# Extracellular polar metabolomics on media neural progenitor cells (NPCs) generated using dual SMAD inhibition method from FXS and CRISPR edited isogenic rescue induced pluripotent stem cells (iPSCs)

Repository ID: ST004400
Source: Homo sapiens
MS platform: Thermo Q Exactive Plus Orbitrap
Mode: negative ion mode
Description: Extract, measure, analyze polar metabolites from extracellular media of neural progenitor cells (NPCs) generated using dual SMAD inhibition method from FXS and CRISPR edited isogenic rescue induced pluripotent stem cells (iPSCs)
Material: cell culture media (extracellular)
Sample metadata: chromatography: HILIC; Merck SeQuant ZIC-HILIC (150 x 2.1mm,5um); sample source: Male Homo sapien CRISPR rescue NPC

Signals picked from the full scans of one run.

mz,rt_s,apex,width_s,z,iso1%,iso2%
101.023,419,8.3e5,21,-,-,-
91.029,420,1.1e6,11,-,-,-
292.892,421,1.2e6,26,-,-,-
96.976,422,9.5e5,23,-,-,-
310.902,422,8.1e5,30,-,-,-
94.979,423,2.5e7,11,-,-,-
76.969,423,7.2e6,17,-,-,-
125.023,423,1.6e6,31,-,-,-
133.013,423,1.5e6,97,1,5,-
172.957,425,1.5e7,69,-,-,-
154.946,425,6.6e6,20,-,-,-
174.954,426,1.1e6,64,-,-,-
135.029,429,2.3e6,10,1,5,-
290.088,429,1.8e6,10,1,10,2
96.976,429,9.2e5,21,-,-,-
152.001,429,7.8e5,56,-,-,-
80.915,432,2.5e6,6,-,-,-
78.918,433,4.2e6,6,-,-,-
332.860,438,7.7e5,13,1,14,10
252.884,439,1.8e6,13,-,-,-
80.915,441,8.3e6,11,-,-,-
78.918,441,7.3e6,11,-,-,-
132.056,441,2.0e6,26,-,-,-
254.882,441,1.9e6,11,-,-,-
91.029,441,8.3e5,16,-,-,-
96.968,443,1.3e6,7,-,-,-
182.824,445,8.3e5,13,-,-,-
134.893,445,7.6e5,27,-,-,-
208.934,446,1.3e7,14,-,-,-
106.040,446,7.6e6,23,-,-,-
210.931,446,5.3e6,14,-,-,-
162.841,446,1.7e6,19,-,-,-
164.839,446,1.5e6,19,-,-,-
209.934,446,1.3e6,16,1,11,40
121.051,446,1.0e6,14,-,-,-
132.867,446,8.4e5,30,-,-,-
136.050,446,7.7e5,14,-,-,-
312.908,447,1.2e6,12,1,25,43
126.935,448,2.6e6,9,-,-,-
130.888,451,1.3e7,16,1,11,42
